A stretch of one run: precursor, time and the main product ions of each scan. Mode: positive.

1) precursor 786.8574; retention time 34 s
90.9773 <200> 106.9511 <297> 158.9642 <252> 174.9382 <238> 226.9517 <447> 242.9257 <1000>
362.9281 <73> 378.9004 <183> 430.9145 <42> 446.8894 <61>

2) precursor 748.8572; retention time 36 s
80.9486 <86> 90.9772 <368> 158.9641 <349> 204.9572 <64> 216.9224 <62> 226.9518 <1000>
272.9447 <391> 340.9306 <189> 362.9277 <73> 408.9173 <240>

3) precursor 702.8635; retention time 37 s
80.9486 <321> 82.9458 <97> 292.7865 <126> 294.7831 <114> 347.0968 <98> 350.7429 <75>
352.7413 <90> 365.1060 <159> 527.1591 <1000> 529.1642 <60>

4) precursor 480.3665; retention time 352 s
128.9889 <20> 186.2222 <22> 271.2692 <23> 309.1454 <25> 309.1810 <31> 377.3029 <326>
393.2977 <1000> 480.3664 <325>

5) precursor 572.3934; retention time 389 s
469.3293 <182> 485.3240 <1000> 513.3149 <68> 572.3929 <435>

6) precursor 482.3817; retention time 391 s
379.3183 <302> 395.3133 <1000> 482.3817 <318>

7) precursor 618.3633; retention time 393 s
221.8023 <23> 230.1105 <23> 266.1226 <23> 379.3186 <296> 395.3133 <1000> 477.2124 <23>
482.3816 <706>

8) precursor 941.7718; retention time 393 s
156.9447 <37> 338.3168 <42> 379.3187 <324> 395.3128 <1000> 482.3811 <857> 577.7825 <47>
826.7631 <45>

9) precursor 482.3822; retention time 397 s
379.3184 <305> 395.3134 <1000> 482.3818 <348>

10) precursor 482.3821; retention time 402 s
379.3185 <307> 395.3134 <1000> 482.3822 <330>

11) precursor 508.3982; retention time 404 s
309.2152 <25> 405.3344 <290> 421.3289 <1000> 508.3985 <337>

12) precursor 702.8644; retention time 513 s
90.9772 <414> 158.9642 <513> 226.9516 <1000> 294.9394 <45> 309.2623 <35> 362.9278 <174>
430.9133 <36> 637.8070 <21>

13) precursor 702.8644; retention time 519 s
90.9772 <385> 158.9641 <497> 226.9516 <1000> 294.9384 <28> 309.2499 <27> 362.9270 <145>
430.9155 <36>

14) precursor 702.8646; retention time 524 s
90.9773 <417> 158.9642 <481> 226.9517 <1000> 294.9397 <45> 309.2424 <23> 309.2756 <22>
362.9266 <186> 430.9136 <47>

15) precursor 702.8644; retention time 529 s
90.9772 <389> 158.9641 <496> 226.9515 <1000> 294.9396 <42> 309.2406 <21> 309.2764 <22>
362.9258 <174> 430.9146 <44>

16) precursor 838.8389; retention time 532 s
90.9772 <297> 158.9641 <409> 226.9514 <1000> 239.0221 <21> 288.1523 <23> 294.9395 <45>
309.2826 <36> 362.9273 <256> 430.9142 <160> 526.1658 <22>

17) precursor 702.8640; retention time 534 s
90.9772 <422> 158.9643 <524> 226.9517 <1000> 294.9395 <44> 362.9262 <212> 430.9124 <54>

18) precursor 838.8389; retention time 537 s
90.9771 <305> 103.0153 <21> 158.9642 <438> 226.9515 <1000> 294.9397 <69> 309.2380 <22>
309.2728 <29> 362.9263 <207> 430.9144 <154>

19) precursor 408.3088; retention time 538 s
81.0191 <872> 94.0269 <358> 136.0735 <145> 150.0893 <184> 164.1044 <177> 192.1359 <154>
206.1513 <167> 221.1753 <252> 250.1778 <1000> 266.1726 <278>

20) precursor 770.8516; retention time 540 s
90.9772 <365> 158.9641 <524> 226.9515 <1000> 294.9391 <44> 309.2888 <31> 362.9253 <203>
430.9142 <84> 612.2195 <21>

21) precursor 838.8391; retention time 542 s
90.9772 <303> 158.9643 <411> 226.9516 <1000> 294.9388 <41> 309.2849 <28> 362.9266 <214>
430.9138 <143>

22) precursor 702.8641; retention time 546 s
90.9772 <368> 158.9642 <471> 226.9516 <1000> 294.9398 <41> 362.9263 <176> 430.9145 <50>

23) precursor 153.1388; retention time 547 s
79.9973 <12> 88.0047 <7> 89.0026 <144> 98.0078 <31> 101.0118 <24> 112.0184 <26>
117.9598 <49> 135.9704 <25> 140.9754 <11> 153.1387 <1000>

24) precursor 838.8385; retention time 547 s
90.9773 <290> 158.9642 <482> 226.9516 <1000> 294.9404 <32> 309.2610 <31> 309.2950 <28>
362.9262 <262> 430.9135 <181>

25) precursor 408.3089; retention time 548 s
81.0192 <1000> 94.0269 <345> 150.0893 <192> 164.1048 <198> 178.1206 <183> 192.1363 <155>
206.1517 <154> 221.1750 <276> 250.1777 <983> 266.1726 <211>

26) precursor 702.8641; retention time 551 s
90.9772 <454> 158.9641 <563> 226.9516 <1000> 294.9400 <39> 362.9262 <175> 430.9117 <48>

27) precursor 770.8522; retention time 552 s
90.9772 <374> 158.9641 <433> 226.9515 <1000> 294.9388 <32> 309.2955 <29> 362.9267 <235>
430.9159 <100>

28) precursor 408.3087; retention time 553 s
81.0192 <981> 94.0270 <448> 136.0735 <149> 150.0892 <173> 164.1048 <229> 178.1202 <213>
206.1523 <165> 221.1750 <369> 250.1777 <1000> 266.1725 <243>

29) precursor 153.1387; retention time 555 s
79.9973 <11> 89.0026 <104> 98.0078 <27> 100.0145 <7> 101.0119 <16> 112.0183 <26>
117.9598 <39> 135.9702 <20> 140.9755 <16> 153.1387 <1000>

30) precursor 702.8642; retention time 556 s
90.9772 <413> 158.9642 <523> 226.9516 <1000> 294.9394 <51> 362.9266 <157> 430.9170 <38>

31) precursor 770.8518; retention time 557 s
90.9772 <362> 158.9642 <476> 226.9517 <1000> 294.9414 <42> 362.9258 <172> 430.9172 <72>

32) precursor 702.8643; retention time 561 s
90.9772 <370> 158.9642 <491> 226.9515 <1000> 294.9409 <41> 362.9261 <186> 430.9160 <48>

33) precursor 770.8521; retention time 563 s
90.9772 <336> 158.9641 <442> 226.9516 <1000> 294.9397 <30> 309.2911 <36> 309.3231 <22>
362.9265 <203> 430.9116 <84>

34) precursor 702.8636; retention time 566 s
90.9772 <396> 158.9641 <526> 226.9516 <1000> 294.9389 <45> 362.9263 <159> 430.9125 <49>

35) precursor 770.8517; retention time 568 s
90.9772 <341> 158.9642 <484> 226.9516 <1000> 294.9394 <32> 362.9260 <191> 430.9143 <73>

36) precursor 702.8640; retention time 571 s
90.9772 <368> 158.9642 <447> 226.9516 <1000> 294.9380 <32> 362.9265 <161> 430.9142 <45>

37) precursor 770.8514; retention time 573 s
90.9772 <292> 158.9643 <439> 226.9516 <1000> 294.9403 <36> 362.9263 <173> 430.9149 <95>

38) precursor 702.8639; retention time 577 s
90.9772 <373> 158.9642 <471> 226.9516 <1000> 294.9392 <33> 362.9266 <176> 430.9139 <44>

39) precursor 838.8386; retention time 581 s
90.9772 <295> 158.9642 <401> 226.9516 <1000> 294.9367 <37> 362.9264 <233> 430.9137 <166>

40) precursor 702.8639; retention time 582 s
90.9772 <377> 158.9642 <500> 226.9516 <1000> 294.9388 <42> 362.9265 <160> 430.9135 <48>

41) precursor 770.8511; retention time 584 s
90.9772 <377> 158.9642 <444> 226.9516 <1000> 294.9388 <32> 362.9267 <196> 430.9141 <85>

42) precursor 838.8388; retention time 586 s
90.9772 <301> 158.9642 <434> 226.9516 <1000> 294.9389 <42> 362.9263 <248> 430.9136 <188>
498.9014 <22>

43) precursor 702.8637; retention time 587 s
90.9772 <378> 158.9642 <501> 226.9516 <1000> 294.9383 <44> 362.9265 <193> 430.9151 <51>

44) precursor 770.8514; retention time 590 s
90.9772 <326> 158.9642 <476> 226.9516 <1000> 294.9387 <43> 362.9263 <184> 430.9147 <72>

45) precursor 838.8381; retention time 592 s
90.9772 <281> 158.9642 <448> 226.9516 <1000> 294.9387 <37> 362.9267 <263> 430.9141 <175>
498.8999 <28>

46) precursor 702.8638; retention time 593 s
90.9772 <380> 158.9642 <526> 226.9516 <1000> 294.9387 <42> 362.9263 <193> 430.9154 <50>

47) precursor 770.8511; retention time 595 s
90.9772 <365> 158.9642 <469> 226.9516 <1000> 294.9382 <30> 362.9263 <198> 430.9134 <97>

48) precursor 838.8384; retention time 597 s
90.9772 <274> 158.9642 <422> 226.9516 <1000> 294.9389 <31> 362.9263 <217> 430.9142 <174>

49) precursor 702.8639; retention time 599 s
90.9772 <363> 158.9641 <477> 226.9515 <1000> 294.9392 <39> 362.9262 <178> 430.9138 <45>

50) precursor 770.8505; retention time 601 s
90.9772 <354> 158.9642 <469> 226.9516 <1000> 294.9385 <29> 362.9264 <173> 430.9139 <80>

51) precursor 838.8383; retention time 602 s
90.9772 <270> 158.9642 <458> 226.9516 <1000> 294.9386 <38> 362.9262 <234> 430.9139 <192>

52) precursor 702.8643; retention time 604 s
90.9772 <382> 158.9641 <491> 226.9516 <1000> 294.9390 <54> 362.9262 <182> 430.9149 <49>

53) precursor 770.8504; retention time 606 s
90.9772 <384> 158.9642 <497> 226.9516 <1000> 294.9387 <40> 362.9267 <191> 430.9146 <84>

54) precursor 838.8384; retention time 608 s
90.9772 <333> 158.9642 <459> 226.9516 <1000> 294.9386 <42> 362.9265 <228> 430.9136 <178>

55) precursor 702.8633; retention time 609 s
90.9772 <359> 158.9641 <493> 226.9515 <1000> 294.9385 <47> 362.9263 <175> 430.9134 <44>

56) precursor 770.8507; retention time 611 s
90.9772 <350> 158.9642 <450> 226.9515 <1000> 294.9385 <29> 362.9263 <201> 430.9132 <88>

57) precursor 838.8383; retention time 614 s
90.9772 <299> 158.9642 <433> 226.9517 <1000> 294.9388 <40> 362.9265 <224> 430.9148 <179>

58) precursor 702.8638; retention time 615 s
90.9772 <377> 158.9642 <502> 226.9516 <1000> 294.9387 <43> 362.9262 <184> 430.9150 <51>

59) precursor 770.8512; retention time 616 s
90.9772 <339> 158.9642 <433> 226.9516 <1000> 294.9389 <31> 362.9266 <166> 430.9131 <76>

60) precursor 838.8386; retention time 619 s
90.9772 <298> 158.9642 <460> 226.9515 <1000> 294.9385 <43> 362.9263 <254> 430.9139 <157>

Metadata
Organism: Stachytarpheta cayennensis
Mass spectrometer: Q Exactive
Material: plant
Extract: methanol-water (4:1)
Method: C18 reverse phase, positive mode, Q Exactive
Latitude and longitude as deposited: 21.64 N, 158.07 W
Project: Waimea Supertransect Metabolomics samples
